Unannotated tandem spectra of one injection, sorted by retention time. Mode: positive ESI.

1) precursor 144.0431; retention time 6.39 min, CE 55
56.9656 74
60.9874 89
62.9299 735
75.0529 35
78.9977 262
80.0340 36
80.9270 42
80.9407 42
84.9604 866
97.0082 741
97.9917 38
102.0137 59
102.9707 171
103.9562 143
116.0025 33
120.0239 599
120.9811 75
121.0276 40
121.9665 999
122.0197 96
125.0467 34
134.0124 65
138.0343 677
139.0377 37

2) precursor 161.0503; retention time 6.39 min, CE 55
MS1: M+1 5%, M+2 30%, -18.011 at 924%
78.9977 31
84.9603 21
97.0082 112
118.0447 21
120.0239 106
136.0552 55
138.0343 999
161.0504 124

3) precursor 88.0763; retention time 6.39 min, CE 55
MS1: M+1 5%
70.0660 8
80.9046 5
88.0764 999

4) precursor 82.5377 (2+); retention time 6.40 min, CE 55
55.0551 102
56.9656 999
58.5054 45
59.5219 64
62.0246 32
67.5107 196
71.0299 923
71.5302 73
72.0287 107
76.5159 138
77.0091 31
78.0376 37
79.0185 66
80.0351 269
80.5355 33
80.9320 52
82.5378 250
88.0236 41
91.5431 49
100.0249 252
101.0255 28
118.0351 57
121.9581 99
123.9550 32
130.9583 73
132.9554 29
148.9689 89
150.9655 29

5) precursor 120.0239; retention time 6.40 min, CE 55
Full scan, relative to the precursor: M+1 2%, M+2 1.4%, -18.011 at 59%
51.9749 267
53.9007 305
59.0846 310
61.0205 311
84.9748 380
91.0549 759
97.0082 999
101.9584 360
103.0548 581
120.0237 875

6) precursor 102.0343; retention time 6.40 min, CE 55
60.9873 99
78.9977 313
97.0081 999

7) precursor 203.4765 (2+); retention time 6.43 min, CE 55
54.7022 178
56.9656 580
65.6257 176
68.3034 176
71.0750 188
71.1062 209
74.0832 181
74.0973 193
80.6714 183
84.9604 587
97.0081 386
102.9707 189
107.0497 279
121.0434 386
146.3730 174
166.0661 218
171.0267 185
173.0061 274
176.0137 260
180.9605 999
181.0109 260
189.0306 352
194.0244 188
198.9709 630
222.0187 180
304.8633 246
304.8834 386
320.4980 199

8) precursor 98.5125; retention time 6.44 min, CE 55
56.9431 22
56.9657 999
68.9529 173
70.0659 36
72.9379 45
81.0706 30
87.0047 24

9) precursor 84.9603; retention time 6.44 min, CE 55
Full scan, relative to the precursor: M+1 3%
56.9656 999
67.0551 21
69.0343 23
71.9526 253
84.9604 971

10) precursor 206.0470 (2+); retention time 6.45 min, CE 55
56.9657 216
59.9911 100
65.6344 79
65.6493 124
65.6511 82
71.0971 83
71.1121 95
71.1162 105
71.1183 79
91.0550 121
97.0084 95
105.0705 215
107.0496 145
116.0534 87
120.0812 176
121.0290 135
129.0701 98
130.0654 104
149.0235 999
157.0648 84
178.0774 83
193.8260 93
194.9973 100
213.0072 199
241.0025 90
304.8700 123
368.4847 87
397.7846 78

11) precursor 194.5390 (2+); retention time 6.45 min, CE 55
56.9656 86
58.0660 43
79.0547 51
93.0704 57
107.0495 92
108.9613 51
109.9591 317
135.0443 367
136.0474 42
139.0864 42
150.9764 275
152.0166 68
152.0624 112
156.9871 147
165.0702 205
166.0786 46
166.9714 739
167.0857 999
168.9745 53
168.9868 51
174.9852 68
177.0699 244
184.9819 181
190.0020 38
204.0890 105
205.0760 111
212.9763 37
304.8645 60

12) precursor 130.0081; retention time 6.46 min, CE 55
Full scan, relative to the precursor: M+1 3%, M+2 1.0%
60.9873 107
78.9977 297
88.1128 40
97.0082 999
102.0136 34
120.0239 266
128.0623 35

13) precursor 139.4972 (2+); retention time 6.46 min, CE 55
50.2475 128
50.7912 130
52.2517 162
56.9658 153
57.0708 156
64.8187 127
69.0343 542
71.3125 165
74.3404 122
75.9305 122
83.0498 652
92.8662 137
93.0704 142
97.0593 138
97.0655 283
98.8979 528
109.0653 185
112.6248 144
116.9666 329
121.1015 146
124.0886 295
174.9850 999
183.3554 125
199.7042 128
202.5291 560
202.5408 369
215.5760 129
272.2177 137

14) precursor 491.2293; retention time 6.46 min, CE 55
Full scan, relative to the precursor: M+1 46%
70.0659 44
83.0611 22
84.0814 46
86.0971 27
110.0717 267
139.1231 71
156.0770 51
178.0779 513
179.0859 999
180.0890 127
204.1246 38
204.1358 24
223.1807 59
268.2029 24
294.1818 22
304.8608 28
304.8808 32

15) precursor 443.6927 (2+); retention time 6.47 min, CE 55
68.3194 28
69.0708 29
70.0659 133
71.2173 29
72.0815 34
73.0294 30
84.0816 38
86.0972 40
91.0551 25
99.0448 33
105.0705 27
110.0717 164
120.0814 43
130.0653 41
132.0668 25
136.0759 66
144.0813 52
145.0499 35
156.0771 153
178.0779 497
179.0859 999
180.0895 171
209.0621 30
235.1192 41
237.1230 36
434.4547 23
459.5101 24
501.4494 32

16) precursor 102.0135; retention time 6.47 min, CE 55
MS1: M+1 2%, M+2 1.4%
60.9873 128
78.9978 342
97.0082 999
102.0137 27

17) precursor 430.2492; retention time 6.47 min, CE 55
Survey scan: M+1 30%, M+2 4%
70.0659 50
94.0657 48
120.0811 230
178.0779 280
179.0857 999
180.0891 71

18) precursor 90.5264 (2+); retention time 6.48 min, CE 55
56.9656 249
60.9145 67
63.3126 68
65.0394 95
65.8009 77
65.8303 63
66.1343 71
68.4391 73
68.9528 999
69.4723 69
71.3680 63
71.5137 76
72.9379 119
75.4965 58
77.5080 75
77.6179 58
78.5689 66
87.0046 152
97.1098 61
98.9575 62
100.5748 67
113.9642 438
129.3872 63
131.9745 151
152.2178 65

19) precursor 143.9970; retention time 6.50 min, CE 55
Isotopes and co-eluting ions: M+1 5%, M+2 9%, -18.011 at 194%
56.9656 123
62.9299 734
66.8975 98
78.9977 297
84.9604 947
97.0081 678
103.9562 262
111.0770 109
120.0240 443
121.9665 999
122.0196 148
138.0344 603

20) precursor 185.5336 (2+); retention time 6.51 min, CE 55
56.9656 223
70.0660 105
84.9604 999
86.0970 83
95.0498 111
97.0081 110
102.9708 205
107.0496 973
108.0530 79
116.0024 98
120.9812 90
125.9864 107
127.0050 126
129.0703 118
134.0129 112
136.0102 203
153.0191 105
160.0284 80
174.9851 310
176.0141 136
194.9970 186
202.5886 215
213.0071 367
222.9920 146
236.0225 69
241.0021 270
253.0025 114
304.8773 190

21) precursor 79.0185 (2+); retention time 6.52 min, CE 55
53.0031 23
53.0395 25
56.9656 499
60.0453 30
60.9874 64
65.0533 21
67.0478 21
67.5107 47
70.4658 32
72.9380 25
76.5159 195
79.0219 39
85.5213 50
90.9483 24
91.4336 20
91.5186 24
95.0497 78
97.0082 999
105.0455 32
113.9640 70
120.0239 117
121.7464 23
123.8510 28
142.1412 27
154.3468 28

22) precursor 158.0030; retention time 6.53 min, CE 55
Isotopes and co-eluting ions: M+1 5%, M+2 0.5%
60.9873 31
78.9978 408
97.0082 999
106.9924 411
120.0239 87
125.0028 611
130.0081 47
148.0187 41

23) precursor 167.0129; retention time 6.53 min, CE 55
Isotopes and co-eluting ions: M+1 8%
56.9657 131
79.0549 37
81.0706 29
81.9635 29
84.9278 106
84.9603 999
93.0702 36
97.0766 44
102.9707 203
103.0548 40
105.9636 70
107.0861 27
111.0444 30
114.0902 24
120.0812 248
120.9814 60
121.0845 46
122.0603 29
124.9904 25
125.9540 97
125.9866 55
138.0549 42
143.9967 28
148.0554 28
149.0237 34
152.0621 32
156.9865 54
165.0701 41

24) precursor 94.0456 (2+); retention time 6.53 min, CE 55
53.0396 52
63.9295 50
67.0550 75
68.6104 42
71.0300 67
80.9322 126
81.9966 83
82.5377 52
82.9289 47
91.0018 542
91.0549 88
91.4819 69
92.0003 149
92.5008 62
98.9424 73
100.0072 79
102.5096 183
104.9084 51
121.9583 559
123.9552 185
130.9585 643
132.9553 227
139.9688 101
148.9689 999
150.9660 346
162.9848 63
166.9797 45
171.9851 181

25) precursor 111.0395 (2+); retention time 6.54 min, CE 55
55.0551 124
63.1656 122
65.6175 117
65.6437 111
68.9529 999
68.9978 177
69.0706 145
70.9425 253
77.0115 107
77.4341 107
78.9951 112
81.9470 113
85.1040 111
86.9933 250
87.9940 117
88.9529 144
93.0706 121
96.5313 418
100.0249 284
105.0037 449
105.5366 668
106.0046 235
107.0011 131
116.4813 135
117.0443 121
126.2202 122
128.0194 133
139.7215 129

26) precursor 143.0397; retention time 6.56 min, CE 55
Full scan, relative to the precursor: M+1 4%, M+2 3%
60.9874 215
62.9897 101
66.0291 100
66.0489 120
66.0683 113
69.0868 110
78.9978 490
84.9604 344
92.9240 124
97.0083 772
100.8524 98
102.0136 134
106.8951 98
118.0449 94
120.0238 630
138.0344 999

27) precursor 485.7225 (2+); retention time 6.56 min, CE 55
68.4436 23
70.0659 238
71.2130 24
71.2600 22
71.2659 21
74.2255 22
84.0815 64
120.0810 43
130.0655 104
130.0865 38
147.1133 40
167.0816 41
178.0780 447
179.0859 999
180.0891 121
185.0921 45
206.0133 34
217.1335 36
233.0953 30
244.1660 24
273.8050 21
304.8794 33
402.1502 20

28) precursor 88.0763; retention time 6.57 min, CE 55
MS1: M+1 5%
70.0660 6
88.0764 999

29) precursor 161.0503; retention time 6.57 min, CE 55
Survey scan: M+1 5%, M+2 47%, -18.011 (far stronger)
97.0082 76
118.0449 22
120.0239 113
136.0552 43
138.0344 999
161.0504 155

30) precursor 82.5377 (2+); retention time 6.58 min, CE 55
55.0551 81
56.9657 999
58.5056 29
59.5219 65
62.0247 61
67.0425 37
67.5107 269
71.0299 908
71.4218 28
71.5302 59
72.0287 88
74.3117 29
74.4514 29
76.5159 122
79.0186 85
80.0352 227
80.9320 43
81.0338 35
82.5378 212
91.5431 41
100.0250 244
105.9597 29
117.8918 31
118.0353 48
121.9584 112
130.9585 52
148.9692 76
150.9659 42

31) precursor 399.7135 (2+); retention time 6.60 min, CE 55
56.6800 33
65.8253 33
65.8501 36
68.4419 36
70.0659 371
80.8247 35
81.0707 37
84.0815 33
86.0970 58
98.0968 56
110.0717 378
116.0709 119
120.0810 50
123.1176 33
128.1070 39
130.0653 48
145.0497 52
156.0767 49
178.0780 520
178.1340 92
179.0859 999
180.0891 174
183.1493 46
204.0005 131
205.1966 37
304.8715 108
367.4095 32
599.6252 33

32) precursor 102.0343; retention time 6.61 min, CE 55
60.9873 123
78.9977 332
97.0082 999

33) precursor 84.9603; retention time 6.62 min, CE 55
56.0504 35
56.9657 999
71.9527 221
84.9604 912

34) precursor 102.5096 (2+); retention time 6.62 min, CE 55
60.9873 106
78.9977 332
97.0081 999
120.0239 190

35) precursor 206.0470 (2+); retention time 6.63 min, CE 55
56.9656 231
57.0707 126
60.9087 115
65.8310 95
71.3554 97
74.2178 94
74.4839 94
87.5885 101
88.0221 101
91.0548 180
95.0497 116
107.0495 394
120.0809 161
121.0289 401
129.9962 96
130.0653 104
149.0236 999
154.9075 125
178.0778 194
179.0852 210
183.0229 123
194.9968 240
201.0339 103
213.0075 532
214.0111 125
241.0020 98
250.9645 106
304.8682 179

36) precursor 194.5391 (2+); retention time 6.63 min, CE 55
56.9656 114
58.0660 77
79.0549 59
93.0706 36
107.0497 129
109.9591 340
125.0713 43
130.0652 49
135.0443 447
139.0871 40
149.0600 41
150.9764 277
152.0625 95
156.9871 181
165.0701 151
166.0777 46
166.9713 637
167.0858 999
168.9746 65
174.9855 40
176.0624 47
177.0701 290
177.1388 45
184.9820 108
205.0760 113
205.5972 56
212.9762 37
304.8785 48

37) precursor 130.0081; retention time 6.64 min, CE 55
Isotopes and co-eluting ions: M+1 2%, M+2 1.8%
60.9873 65
78.9977 284
88.1127 41
97.0081 999
102.0135 34
103.0547 68
120.0240 244
128.0624 31

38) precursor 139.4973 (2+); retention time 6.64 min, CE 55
56.9656 313
57.0706 161
65.6934 122
65.7385 120
65.7598 123
65.8004 133
69.0342 579
77.4501 112
83.0498 676
93.0705 179
97.0653 263
98.8980 294
98.9758 235
109.0652 192
116.9666 167
116.9722 152
116.9863 203
121.1014 140
124.0885 423
156.9749 114
157.9348 125
173.6510 112
174.9852 999
183.0461 123
185.6972 114
198.0011 159
206.7782 272
229.3692 109

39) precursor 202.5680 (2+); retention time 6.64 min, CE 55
65.6508 202
65.8076 196
65.8194 170
68.3131 179
70.0659 177
71.0774 331
77.3691 193
78.9267 181
81.8278 193
84.9603 929
87.1087 209
88.2558 172
97.0081 494
119.0857 232
121.0433 278
123.0237 204
130.0652 178
155.8997 999
179.0774 191
179.0856 229
184.0759 246
197.0876 394
204.9597 632
211.3407 190
219.0478 214
220.0551 519
304.8730 415
351.6746 202

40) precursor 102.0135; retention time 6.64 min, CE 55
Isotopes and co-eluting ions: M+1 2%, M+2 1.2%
60.9873 134
78.9977 332
97.0081 999
102.0136 26

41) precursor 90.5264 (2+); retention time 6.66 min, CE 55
56.9657 665
58.6873 88
65.0393 202
65.1409 100
65.8115 123
65.9908 96
67.5107 271
68.5042 110
68.9529 948
71.2688 108
71.3593 94
71.6324 99
72.9378 283
73.0730 89
76.5159 233
84.0867 104
87.0047 256
101.6619 107
113.9641 999
115.9643 145
131.9745 233

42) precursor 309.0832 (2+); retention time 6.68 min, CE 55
81.0706 118
84.0815 156
91.0548 128
102.0917 162
123.1173 153
130.0654 999
131.0687 112
143.0942 86
144.0809 187
145.0492 151
178.0778 229
179.0856 249
202.1075 109
203.8197 358
206.0838 150
219.0919 112
225.0074 154
232.0997 252
247.1226 156
258.9372 107
263.0818 669
286.9319 160
304.8627 140
304.8813 138
345.0280 385
347.0439 396
363.0374 83
365.0550 143

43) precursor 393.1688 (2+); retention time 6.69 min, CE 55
70.0658 106
80.8506 47
81.0706 55
84.0815 105
84.9603 61
98.0971 74
102.0918 50
110.0716 121
120.0810 109
130.0655 126
136.0761 72
145.0497 57
149.0235 99
150.0273 53
156.0770 121
178.0779 616
179.0859 999
180.0890 127
202.1079 56
204.9930 76
205.0048 127
225.0074 54
289.6288 45
304.8696 111
347.0442 153
365.0551 82
369.0097 45
590.1554 49

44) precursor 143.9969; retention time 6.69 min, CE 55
61.0909 142
62.9299 780
65.9269 149
78.9978 246
84.9604 916
97.0082 606
103.9560 180
106.9467 147
117.0702 149
120.0239 596
121.9665 999
122.0190 135
138.0343 520

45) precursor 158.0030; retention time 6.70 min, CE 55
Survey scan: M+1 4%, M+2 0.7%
60.9873 33
78.9978 391
97.0082 999
106.9925 386
120.0240 71
125.0029 550
130.0083 29
148.0188 35

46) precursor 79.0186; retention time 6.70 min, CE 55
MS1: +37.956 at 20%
53.0031 50
53.1042 42
53.1597 43
56.9656 999
60.0452 80
60.9874 131
64.6942 48
65.6395 43
65.6460 43
65.6713 61
65.6780 42
65.6900 51
67.5107 122
68.2568 61
71.0706 45
72.7495 45
72.9379 57
76.5159 328
79.0189 61
79.0220 79

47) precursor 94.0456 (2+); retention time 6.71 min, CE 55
65.7787 48
65.9263 41
67.0551 119
68.4452 44
71.0299 87
80.9321 109
81.9965 54
82.9289 100
90.5314 42
91.0018 575
91.0549 96
91.4820 59
91.5035 68
92.0002 199
102.5097 115
103.5084 57
104.9085 73
121.9583 481
123.9550 227
130.9585 523
132.9552 190
139.9686 91
148.9690 999
150.9659 295
162.9847 61
166.9796 77
171.9850 188
173.9823 80

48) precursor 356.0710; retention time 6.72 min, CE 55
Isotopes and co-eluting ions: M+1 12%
107.0496 593
165.0133 43
178.0780 73
179.0860 100
183.0235 999
184.0266 31
199.0183 28
201.0341 143
206.0396 130
211.0184 286
224.0500 30
227.0134 48
227.0815 31
229.0290 675
234.0343 58
239.0133 42
252.0451 70
259.0550 30
269.0388 137
287.0500 63
297.0337 82
305.0599 30
315.0445 401
316.0486 35
318.0319 44
332.0437 68
333.0554 304
356.0712 58

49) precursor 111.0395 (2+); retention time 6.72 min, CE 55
59.1345 210
63.0438 237
63.1273 245
65.7000 236
67.6558 211
68.9528 999
69.0707 207
70.9426 588
71.1818 275
74.1820 290
77.3058 230
79.1937 202
80.7686 245
82.0658 576
86.9934 316
88.9530 246
96.5313 634
100.0249 517
105.0038 844
105.5367 551
106.0045 396
107.4765 382
117.0442 261
178.1278 208
187.0777 230
206.6955 397
206.7047 262
212.7027 225

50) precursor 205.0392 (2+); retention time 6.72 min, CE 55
55.9353 60
56.9657 151
57.0708 68
65.5928 54
65.5949 57
65.7090 56
77.3015 53
93.0705 58
97.0082 58
105.0705 79
116.0527 53
118.0656 51
120.0812 185
121.0288 232
121.1019 60
134.9817 53
146.0605 84
149.0236 999
170.5576 56
178.0778 161
179.0860 204
179.5625 72
180.9602 99
213.0075 235
250.9633 55
252.0422 87
253.0505 82
304.8755 79

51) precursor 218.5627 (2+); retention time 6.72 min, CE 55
56.9656 211
84.9605 89
86.0972 103
105.0704 153
107.0497 238
119.0859 76
120.0812 263
121.1016 131
138.0345 86
140.9918 162
143.0493 74
171.0444 134
178.0779 879
179.0861 999
180.0891 156
189.0549 387
194.9753 96
195.9590 87
202.9208 96
202.9320 256
203.1433 645
207.0653 100
208.9556 107
213.0070 69
213.9693 90
236.1078 73
241.0025 161
304.8767 164

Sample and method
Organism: Bacteroides fragilis
Acquired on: Thermo Q-Exactive HF
Run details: treatment: 13C-labelled inulin tracer; strain: ATCC 25285; method: Fmoc-derivatization-LC-HRMS; time: 24 h; material: microbial cells
Dataset: Investigation of polyamine biosynthesis and metabolism in gut microbiome by stale isotope resolved metabolomics
Repository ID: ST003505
